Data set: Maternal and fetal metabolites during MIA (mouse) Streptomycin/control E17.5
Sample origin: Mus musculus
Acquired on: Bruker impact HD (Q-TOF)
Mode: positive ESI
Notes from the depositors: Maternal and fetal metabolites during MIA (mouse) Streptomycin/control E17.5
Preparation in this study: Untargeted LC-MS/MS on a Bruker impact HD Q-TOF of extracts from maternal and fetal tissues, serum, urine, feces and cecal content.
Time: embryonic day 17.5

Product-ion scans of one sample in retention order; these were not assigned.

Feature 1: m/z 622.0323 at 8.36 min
622.0291 <999>
289.9426 <132>
619.3649 <132>
540.0084 <102>
265.2717 <57>
245.9382 <55>
125.9758 <54>
175.1510 <52>
416.7115 <48>
430.7898 <48>
412.9783 <46>
529.7031 <45>
311.1746 <43>
566.8376 <43>
260.9041 <41>
394.9817 <39>
168.9723 <38>
177.9858 <38>

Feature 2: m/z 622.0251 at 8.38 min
622.0278 <999>
619.3625 <186>
274.9324 <95>
415.7902 <93>
514.6832 <88>
415.9792 <85>
580.9002 <76>
265.1540 <73>
276.1555 <73>
285.9473 <71>
472.2445 <71>
186.0062 <66>
221.1421 <64>
175.1340 <59>
246.9168 <56>
268.9344 <56>
360.7781 <56>
247.9251 <54>

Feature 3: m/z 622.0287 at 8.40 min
622.0286 <999>
619.3521 <132>
620.3740 <110>
299.7813 <87>
170.9858 <82>
291.2175 <80>
386.7288 <80>
393.9664 <73>
517.7743 <71>
540.0106 <71>
187.9610 <68>
404.7649 <68>
619.4181 <68>
489.2395 <66>
175.1328 <63>
274.9302 <61>
520.8348 <61>
331.9320 <59>

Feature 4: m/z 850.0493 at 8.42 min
808.0010 <999>
850.0466 <431>
809.0134 <142>
675.9763 <84>
194.9487 <61>
846.5763 <60>
383.9664 <58>
357.9648 <53>
190.9131 <52>
366.8107 <52>
200.0065 <48>
803.4245 <47>
466.4448 <45>
752.7757 <45>
807.8539 <45>
124.9981 <42>
175.9887 <40>
567.0265 <40>

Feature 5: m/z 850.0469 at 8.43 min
850.0465 <999>
807.9944 <962>
809.0169 <266>
675.9838 <165>
533.3823 <157>
360.0811 <109>
807.8715 <99>
810.0049 <88>
253.1914 <85>
377.7996 <85>
482.5386 <85>
126.0565 <77>
233.9021 <75>
368.9814 <75>
588.6254 <75>
581.9658 <72>
591.2538 <72>
138.0506 <69>

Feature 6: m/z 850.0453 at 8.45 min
808.0042 <999>
850.0488 <435>
675.9744 <124>
809.0032 <117>
810.0266 <78>
847.5848 <75>
471.9674 <65>
846.5802 <64>
284.8120 <60>
431.7938 <59>
543.9554 <59>
90.9983 <57>
563.9636 <52>
693.9822 <52>
807.4708 <52>
202.8981 <51>
844.0665 <51>
847.4453 <51>

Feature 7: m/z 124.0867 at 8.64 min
124.0865 <999>
115.9626 <181>
107.9621 <122>

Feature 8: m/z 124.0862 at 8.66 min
124.0858 <999>
115.9654 <132>
83.0605 <57>

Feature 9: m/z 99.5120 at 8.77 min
97.0088 <999>
88.0040 <521>
86.0260 <192>
96.0153 <143>
88.9966 <115>
86.0034 <66>

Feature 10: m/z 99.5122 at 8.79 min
97.0085 <999>
88.0050 <439>
93.0030 <283>
98.0077 <205>
96.9662 <138>
74.9374 <108>
97.1130 <108>

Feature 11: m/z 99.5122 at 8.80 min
97.0092 <999>
92.9472 <263>
88.0065 <250>

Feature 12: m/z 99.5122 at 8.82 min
97.0100 <999>
88.0057 <552>
89.0023 <370>
98.0088 <140>
76.9330 <119>

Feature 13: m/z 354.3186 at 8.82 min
331.2997 <999>
133.1015 <195>
332.3125 <195>
351.8290 <190>
184.0697 <181>
330.9760 <150>
103.0612 <141>
147.0890 <137>
263.8225 <137>
261.8203 <124>
333.7253 <124>
349.2955 <124>
75.0257 <119>
325.9656 <115>
151.0351 <110>
313.2848 <110>
81.0690 <106>
87.0378 <106>

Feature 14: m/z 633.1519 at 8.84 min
633.1495 <999>
373.1005 <203>
285.0095 <140>
357.0623 <91>
87.0429 <62>
361.0285 <56>
371.0656 <52>
287.0063 <50>
298.0750 <49>
355.0726 <49>
299.0697 <46>
630.4465 <46>
372.0679 <41>
438.7442 <41>
445.1212 <40>
362.0206 <39>
223.0496 <38>
275.8236 <37>

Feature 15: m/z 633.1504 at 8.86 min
633.1487 <999>
373.0986 <77>
357.0667 <76>
356.0739 <73>
223.0668 <46>
355.0656 <41>
372.1019 <40>
374.0981 <37>
225.0535 <37>
371.0977 <36>
298.0890 <32>
286.0007 <25>
301.0530 <21>
224.0623 <19>
448.1205 <19>
375.0940 <18>
209.0195 <17>
282.0576 <17>

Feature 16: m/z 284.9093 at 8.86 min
279.9056 <999>
261.8980 <875>
253.9149 <298>
115.9637 <263>
262.8912 <219>
243.8880 <189>
221.8875 <179>
253.8869 <174>
233.9095 <169>
242.2846 <169>
263.8871 <169>
169.7994 <149>
238.8745 <144>
103.0717 <134>
172.9803 <134>
228.8867 <134>
281.8965 <134>
173.9732 <129>

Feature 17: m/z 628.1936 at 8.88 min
371.0990 <999>
355.0692 <924>
223.0626 <813>
299.0605 <700>
372.1017 <483>
225.0406 <471>
285.0091 <428>
300.0604 <345>
373.0943 <251>
297.0824 <230>
356.0715 <218>
287.0034 <192>
357.0678 <186>
359.0262 <185>
445.1174 <169>
281.0505 <167>
226.0466 <165>
283.0247 <159>

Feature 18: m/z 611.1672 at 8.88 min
184.0724 <999>
355.0712 <817>
371.0975 <728>
223.0630 <513>
285.0135 <449>
608.4634 <370>
445.1163 <271>
372.1010 <263>
356.0679 <226>
299.0598 <218>
609.4659 <212>
225.0434 <207>
357.0615 <204>
373.0968 <177>
360.0312 <166>
300.0541 <137>
266.9953 <124>
448.1455 <107>

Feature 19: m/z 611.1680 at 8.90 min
355.0699 <999>
184.0733 <869>
371.1020 <726>
285.0123 <491>
223.0622 <372>
225.0406 <358>
286.0067 <331>
299.0591 <290>
356.0667 <273>
373.0952 <269>
609.4661 <245>
359.0291 <218>
372.1064 <194>
283.0230 <188>
445.1225 <184>
300.0663 <170>
287.0099 <143>
266.9933 <140>

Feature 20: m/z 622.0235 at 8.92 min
622.0312 <999>
87.0434 <183>
619.3741 <118>
176.9908 <75>
575.3739 <75>
162.9109 <65>
582.3521 <62>
477.9816 <60>
99.1139 <56>
182.0162 <56>
204.1542 <50>
281.0562 <49>
329.9523 <49>
619.4825 <47>
184.8899 <45>
229.9566 <45>
170.9820 <43>
266.9926 <43>

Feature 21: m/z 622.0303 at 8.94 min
622.0290 <999>
540.0045 <111>
619.3613 <111>
145.0845 <109>
620.3764 <99>
175.1354 <81>
248.9172 <81>
442.7401 <79>
160.1104 <74>
533.7284 <74>
123.0109 <72>
253.1935 <72>
247.9261 <69>
267.9405 <69>
271.9302 <69>
417.0402 <69>
226.9176 <67>
245.9312 <67>

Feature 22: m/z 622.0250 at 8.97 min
622.0280 <999>
477.9977 <142>
619.3726 <111>
393.9675 <107>
87.0423 <103>
540.0049 <87>
88.0470 <72>
619.4330 <62>
250.9190 <60>
244.9146 <58>
290.9238 <58>
351.9572 <58>
475.9672 <56>
241.9535 <54>
283.3522 <52>
393.8011 <50>
470.7034 <50>
496.0034 <50>

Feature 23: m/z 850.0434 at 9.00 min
808.0045 <999>
850.0410 <426>
809.0153 <186>
675.9777 <142>
507.8690 <103>
847.5757 <90>
693.9911 <83>
808.9521 <77>
829.1439 <66>
543.9810 <61>
833.2423 <61>
584.9793 <59>
203.1287 <57>
341.9475 <57>
638.9357 <57>
731.3911 <57>
228.9215 <55>
726.6866 <55>

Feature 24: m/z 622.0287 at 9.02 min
622.0253 <999>
619.3708 <361>
233.1727 <220>
87.0430 <138>
267.9423 <126>
245.9317 <118>
393.9636 <115>
450.7418 <109>
195.0513 <103>
109.0678 <100>
287.9453 <97>
168.1112 <91>
300.7971 <85>
564.8469 <85>
268.9894 <82>
95.0077 <79>
248.9884 <79>
344.7692 <76>

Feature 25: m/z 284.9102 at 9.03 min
261.8918 <999>
279.9021 <678>
220.8650 <467>
238.8771 <445>
263.8907 <445>
262.8880 <394>
283.2573 <343>
233.8951 <321>
253.8999 <255>
259.9070 <248>
245.8800 <233>
239.2047 <212>
280.9044 <212>
192.8686 <204>
211.8786 <204>
243.8898 <190>
249.9097 <190>
269.0186 <182>

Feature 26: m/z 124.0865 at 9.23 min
124.0856 <999>
115.9626 <75>

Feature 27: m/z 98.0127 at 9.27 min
95.5110 <999>
86.5056 <529>

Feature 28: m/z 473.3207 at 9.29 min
473.3188 <999>
361.1947 <870>
417.2521 <619>
305.1282 <412>
249.0692 <407>
471.3204 <186>
362.1956 <118>
418.2462 <113>
249.0332 <100>
250.0739 <100>
262.1407 <81>
162.1311 <75>
251.0489 <75>
285.8175 <73>
363.2024 <73>
190.9032 <57>
355.7112 <57>
231.0477 <54>

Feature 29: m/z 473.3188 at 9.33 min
473.3119 <999>
361.1938 <735>
471.3415 <524>
417.2683 <256>
305.1316 <252>
363.2089 <235>
249.0607 <173>
204.1563 <124>
471.2693 <116>
184.8852 <103>
305.1009 <103>
262.8331 <99>
471.4969 <95>
173.0285 <91>
435.6925 <91>
229.0696 <83>
242.8262 <83>
390.7997 <83>

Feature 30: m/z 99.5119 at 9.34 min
97.0104 <999>
88.0023 <611>
79.0027 <278>

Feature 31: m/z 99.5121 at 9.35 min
97.0100 <999>
88.9783 <155>
88.0040 <120>
97.0846 <120>
96.9399 <85>

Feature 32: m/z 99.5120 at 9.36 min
97.0096 <999>
88.0032 <296>

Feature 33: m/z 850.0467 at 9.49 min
807.9991 <999>
850.0405 <441>
808.9861 <170>
506.4951 <106>
82.9464 <95>
676.9634 <86>
805.5446 <84>
695.9843 <79>
183.9524 <75>
563.9683 <73>
807.8940 <71>
305.9810 <68>
234.9617 <66>
583.9750 <64>
811.0140 <60>
449.9466 <57>
623.6209 <57>
236.9277 <55>

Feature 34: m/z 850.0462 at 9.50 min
808.0004 <999>
850.0470 <626>
675.9837 <272>
807.9382 <237>
810.0158 <110>
254.9746 <77>
655.9781 <77>
374.9239 <72>
677.9844 <72>
809.0099 <72>
248.9191 <70>
543.9675 <70>
672.9578 <70>
140.0678 <68>
554.7733 <66>
319.9457 <64>
562.1370 <61>
193.9909 <59>

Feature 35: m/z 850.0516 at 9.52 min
808.0014 <999>
850.0506 <575>
809.0097 <102>
297.2601 <68>
676.0115 <66>
635.9711 <63>
460.6805 <59>
831.7726 <57>
655.9760 <55>
247.9332 <53>
445.1114 <53>
451.9558 <53>
543.9728 <53>
583.1948 <53>
521.0891 <51>
762.4395 <49>
210.9646 <47>
319.9338 <47>

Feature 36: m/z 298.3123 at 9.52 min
296.3004 <999>
251.9056 <957>
117.9588 <708>
296.7390 <624>
233.8895 <604>
254.2892 <583>
233.9155 <562>
210.8840 <500>
256.8855 <500>
97.1008 <479>
181.1590 <479>
215.8898 <437>
256.9179 <416>
228.8833 <396>
282.2771 <396>
192.8749 <375>
243.8964 <375>
234.9020 <291>

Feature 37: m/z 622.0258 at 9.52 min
622.0314 <999>
619.3689 <425>
455.9891 <140>
285.8099 <125>
620.3739 <98>
184.8936 <89>
331.9568 <86>
593.1981 <86>
140.9578 <83>
358.8054 <83>
475.9915 <83>
242.9296 <80>
108.0859 <77>
385.2854 <77>
413.9671 <77>
107.9702 <74>
205.0841 <74>
247.9336 <74>

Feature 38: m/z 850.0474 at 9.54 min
808.0020 <999>
675.9789 <257>
808.9972 <236>
284.8111 <226>
850.0506 <196>
847.6097 <119>
285.0196 <114>
805.5468 <112>
340.9306 <107>
237.9413 <92>
201.0136 <86>
309.0641 <84>
167.9342 <76>
339.3077 <76>
563.9749 <76>
227.9269 <74>
449.9680 <71>
543.7327 <71>

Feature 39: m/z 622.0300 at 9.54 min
622.0240 <999>
619.3643 <398>
329.9615 <186>
620.3779 <183>
475.9862 <125>
586.5010 <125>
269.9417 <96>
249.0780 <90>
391.9712 <87>
274.9326 <81>
414.7477 <75>
350.9176 <73>
300.8053 <70>
514.0034 <70>
184.8879 <67>
190.8992 <67>
287.9439 <67>
311.9528 <67>

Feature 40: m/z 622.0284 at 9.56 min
622.0261 <999>
619.3611 <256>
620.3782 <109>
619.3095 <92>
157.1206 <90>
476.0026 <76>
204.9730 <66>
312.8474 <66>
416.9655 <66>
467.3405 <66>
520.6520 <57>
267.9422 <55>
293.1998 <55>
558.0114 <55>
603.6971 <55>
619.0760 <53>
149.9490 <51>
383.2287 <51>

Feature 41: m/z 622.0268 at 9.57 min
622.0325 <999>
619.3590 <423>
620.3887 <145>
477.9854 <114>
588.9966 <100>
352.9418 <97>
618.4128 <89>
285.9465 <81>
88.0444 <78>
224.9837 <78>
383.2658 <78>
501.7929 <75>
393.9694 <72>
619.1978 <72>
557.7911 <70>
288.8294 <67>
290.9077 <67>
573.3613 <67>

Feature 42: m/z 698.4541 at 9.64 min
698.4501 <999>
695.9723 <235>
87.0436 <179>
696.4686 <143>
200.1206 <96>
653.5974 <50>
647.3839 <42>
258.1617 <41>
116.9598 <37>
184.0775 <37>
145.0854 <36>
675.9543 <36>
287.6840 <33>
646.4094 <33>
81.0325 <31>
649.7021 <31>
262.1587 <30>
403.7786 <30>

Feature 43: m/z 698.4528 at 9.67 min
698.4500 <999>
695.9764 <202>
696.4774 <143>
200.1232 <97>
87.0457 <77>
184.0731 <69>
341.1963 <42>
344.8058 <41>
451.7935 <40>
593.3670 <40>
173.1145 <38>
287.6881 <38>
298.2036 <38>
291.2662 <37>
622.3162 <36>
216.9932 <35>
226.1093 <34>
346.2330 <34>

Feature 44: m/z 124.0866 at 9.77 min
124.0872 <999>
115.9647 <98>

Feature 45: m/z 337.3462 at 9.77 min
337.3455 <999>
206.9546 <92>
308.9129 <88>
184.0720 <85>
268.2748 <81>
299.1581 <81>
301.9613 <78>
142.9328 <71>
212.8809 <67>
267.2863 <67>
140.1434 <56>
268.8594 <56>
294.8415 <56>
80.9462 <53>
302.8588 <49>
282.2755 <42>

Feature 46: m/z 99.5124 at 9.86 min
97.0079 <999>
98.0085 <333>
74.9367 <227>
88.0019 <223>
87.0020 <126>
89.0023 <110>

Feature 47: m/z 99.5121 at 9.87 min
97.0104 <999>
88.9967 <140>
88.0052 <129>
98.0067 <110>
97.0587 <77>
84.9463 <55>

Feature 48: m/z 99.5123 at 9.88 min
99.5120 <999>
97.0094 <563>
88.0043 <197>
97.5111 <186>

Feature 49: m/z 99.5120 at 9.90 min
97.0095 <999>
88.0080 <241>
97.0578 <158>
98.0070 <112>
74.9367 <108>

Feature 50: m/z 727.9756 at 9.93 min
727.9725 <999>
724.9874 <351>
184.0719 <225>
725.9891 <219>
725.4901 <195>
704.9642 <93>
200.1184 <79>
87.0442 <61>
258.1774 <56>
705.9838 <49>
203.1274 <43>
243.8797 <43>
726.3071 <43>
721.8316 <41>
229.1363 <38>
601.6217 <38>
80.9494 <37>
646.5837 <36>

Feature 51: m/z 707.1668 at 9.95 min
707.1669 <999>
87.0439 <225>
175.1315 <111>
373.1024 <101>
189.1322 <83>
184.0708 <74>
233.1756 <70>
431.0930 <69>
117.0884 <61>
223.0673 <59>
371.1028 <57>
356.0770 <50>
267.0082 <42>
291.1975 <41>
355.0703 <41>
287.0231 <40>
372.0995 <40>
203.1250 <39>

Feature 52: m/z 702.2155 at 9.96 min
371.1051 <999>
299.0625 <487>
359.0290 <466>
285.0104 <405>
355.0699 <369>
149.0442 <356>
372.0977 <353>
445.1219 <336>
223.0636 <312>
167.0557 <290>
699.4589 <287>
356.0764 <277>
429.0859 <248>
184.0708 <225>
87.0455 <213>
281.0489 <202>
283.0281 <202>
286.0082 <195>

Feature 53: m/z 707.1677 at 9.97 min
707.1709 <999>
373.0974 <82>
372.1013 <76>
87.0457 <65>
299.0623 <46>
447.1132 <44>
356.0681 <43>
371.1024 <41>
374.0964 <32>
218.1539 <31>
285.0125 <29>
357.0710 <28>
445.1227 <27>
225.0490 <27>
288.0075 <25>
117.0913 <25>
160.1104 <25>
189.1309 <25>

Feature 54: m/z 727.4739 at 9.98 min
727.4771 <999>
725.0029 <234>
725.4950 <122>
184.0747 <105>
87.0423 <103>
704.4855 <61>
704.9594 <44>
287.1897 <39>
184.8839 <30>
725.1542 <26>
261.1747 <26>
344.7761 <26>
590.6110 <25>
306.9040 <24>
686.4387 <24>
364.7555 <23>
203.1290 <22>
714.3356 <22>

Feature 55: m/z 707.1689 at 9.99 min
707.1688 <999>
87.0434 <105>
373.1018 <76>
223.0682 <57>
371.0939 <53>
447.1159 <52>
285.0091 <50>
184.0749 <42>
372.1047 <29>
361.0215 <27>
704.2202 <26>
357.0616 <26>
445.1229 <25>
117.0892 <24>
203.1275 <24>
233.1768 <24>
175.1309 <23>
300.0677 <22>

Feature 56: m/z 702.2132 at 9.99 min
371.0992 <999>
355.0680 <638>
429.0887 <531>
223.0657 <512>
299.0603 <452>
445.1219 <449>
285.0074 <441>
359.0340 <438>
372.1018 <416>
225.0425 <408>
698.9537 <386>
373.0996 <353>
297.0806 <337>
447.1273 <329>
300.0629 <298>
698.4452 <293>
356.0687 <205>
167.0543 <197>

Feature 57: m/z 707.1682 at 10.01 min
707.1720 <999>
87.0441 <209>
175.1353 <115>
184.0738 <85>
447.1178 <84>
299.0651 <69>
223.0619 <66>
233.1730 <61>
372.1029 <57>
446.1149 <52>
355.0719 <45>
357.0669 <43>
301.0535 <39>
445.1265 <39>
282.9959 <38>
160.1152 <37>
371.0994 <35>
171.0697 <35>

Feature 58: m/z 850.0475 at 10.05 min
808.0011 <999>
809.0046 <300>
850.0497 <289>
805.5305 <98>
299.9221 <90>
807.8461 <79>
169.1859 <77>
847.5950 <64>
808.1274 <62>
675.9933 <60>
829.5547 <60>
543.9650 <58>
241.9438 <56>
690.2794 <56>
279.9795 <52>
307.7434 <52>
538.5195 <52>
675.9061 <52>

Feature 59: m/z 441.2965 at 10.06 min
441.2974 <999>
184.0698 <74>
116.9576 <64>
87.0430 <58>
438.7314 <55>
80.9479 <51>
101.0968 <46>
268.1890 <46>
324.8083 <42>
374.8506 <42>
242.8266 <41>
365.8001 <39>
438.4131 <35>
125.0230 <32>
262.9642 <32>
290.7930 <32>
412.7759 <32>
232.1128 <30>

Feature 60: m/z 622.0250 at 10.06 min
622.0288 <999>
80.9485 <606>
619.3619 <457>
619.2760 <239>
175.1337 <196>
477.9915 <175>
620.3768 <162>
387.7305 <154>
475.9943 <141>
393.9685 <137>
538.6882 <132>
284.8152 <120>
176.1338 <115>
229.1425 <115>
319.2078 <115>
312.9645 <111>
390.7673 <111>
404.8565 <111>

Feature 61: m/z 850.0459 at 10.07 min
808.0002 <999>
850.0436 <552>
808.9993 <201>
655.9652 <134>
245.9379 <110>
523.9540 <93>
337.8660 <85>
543.9642 <83>
247.9315 <81>
450.3842 <78>
766.4524 <78>
391.9318 <72>
295.9744 <66>
137.0581 <64>
154.9935 <59>
675.9648 <57>
284.8176 <55>
489.8708 <55>

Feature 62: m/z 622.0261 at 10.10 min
622.0297 <999>
619.3671 <428>
331.9398 <149>
393.9651 <132>
455.9945 <129>
88.0546 <120>
620.3630 <117>
540.0034 <114>
118.0970 <108>
579.6592 <97>
575.9534 <85>
134.9818 <82>
157.0136 <82>
414.9793 <79>
619.3159 <79>
320.2382 <76>
618.9151 <73>
509.6637 <70>

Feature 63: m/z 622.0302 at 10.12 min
622.0263 <999>
619.3575 <481>
175.1343 <139>
190.8992 <107>
250.9123 <100>
351.9509 <89>
620.3722 <89>
477.9756 <82>
619.4119 <80>
118.0973 <73>
537.6071 <73>
457.2875 <71>
487.8705 <71>
539.0225 <71>
590.5475 <68>
284.8326 <66>
471.7251 <66>
494.0246 <66>

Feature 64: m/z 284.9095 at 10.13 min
261.8958 <999>
279.9082 <268>
235.8967 <213>
233.8985 <209>
281.8960 <134>
210.8874 <130>
251.9031 <117>
243.9227 <113>
115.9553 <100>
283.1942 <96>
254.8997 <93>
97.0954 <89>
220.9066 <89>
242.8762 <86>
187.1336 <82>
240.1795 <82>
266.2074 <82>
118.9677 <79>

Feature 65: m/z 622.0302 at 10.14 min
622.0307 <999>
619.3637 <245>
351.9632 <175>
540.0052 <152>
184.0717 <125>
455.9888 <91>
289.9357 <89>
620.3748 <82>
190.8998 <75>
405.2437 <70>
573.3889 <68>
590.4574 <68>
395.9635 <64>
438.9474 <64>
331.2065 <52>
481.7039 <52>
550.9909 <52>
454.9912 <50>

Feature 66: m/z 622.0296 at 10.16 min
622.0317 <999>
619.3673 <234>
573.3613 <108>
302.8297 <89>
290.9260 <81>
618.3994 <81>
574.0724 <79>
540.0059 <77>
620.3918 <77>
541.0472 <74>
619.3137 <72>
448.3225 <68>
587.0652 <68>
619.7364 <66>
115.0740 <64>
117.0945 <64>
203.1266 <62>
184.0741 <60>

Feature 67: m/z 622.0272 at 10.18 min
622.0303 <999>
619.3752 <226>
540.0079 <155>
247.9330 <138>
242.2955 <124>
452.7330 <124>
365.7925 <113>
577.7722 <109>
206.9644 <106>
290.9252 <102>
620.3925 <102>
184.0636 <99>
267.9440 <99>
488.7259 <99>
457.9828 <95>
213.9963 <92>
303.8265 <92>
82.9378 <85>

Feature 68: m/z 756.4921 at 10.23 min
756.4967 <999>
184.0726 <312>
754.5257 <284>
754.0049 <258>
87.0438 <84>
733.9908 <56>
733.5042 <54>
734.4952 <48>
81.0298 <43>
392.2962 <39>
482.5289 <33>
705.1332 <25>
310.9065 <25>
752.5557 <25>
754.3796 <24>
207.2392 <23>
293.6985 <23>
457.2590 <23>

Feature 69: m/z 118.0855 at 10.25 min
118.0857 <999>
94.9429 <28>

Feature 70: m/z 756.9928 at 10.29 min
756.9964 <999>
184.0743 <398>
754.5228 <315>
754.0220 <288>
733.9988 <105>
87.0409 <103>
733.4946 <78>
753.8897 <73>
734.5029 <69>
125.0006 <56>
86.0956 <49>
81.0304 <48>
200.1124 <45>
284.8154 <42>
381.2296 <41>
733.8745 <41>
755.0251 <40>
533.3328 <39>

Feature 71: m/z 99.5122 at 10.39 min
97.0099 <999>
76.9302 <500>
96.9938 <311>
74.9374 <211>

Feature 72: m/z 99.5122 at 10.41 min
97.0095 <999>
83.9992 <340>
88.0050 <284>
98.0083 <238>

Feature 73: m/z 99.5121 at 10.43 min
97.0097 <999>
98.0061 <319>
91.0655 <164>
83.0847 <98>

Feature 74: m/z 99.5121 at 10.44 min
97.0108 <999>
88.0038 <865>
98.0070 <548>
97.1352 <317>
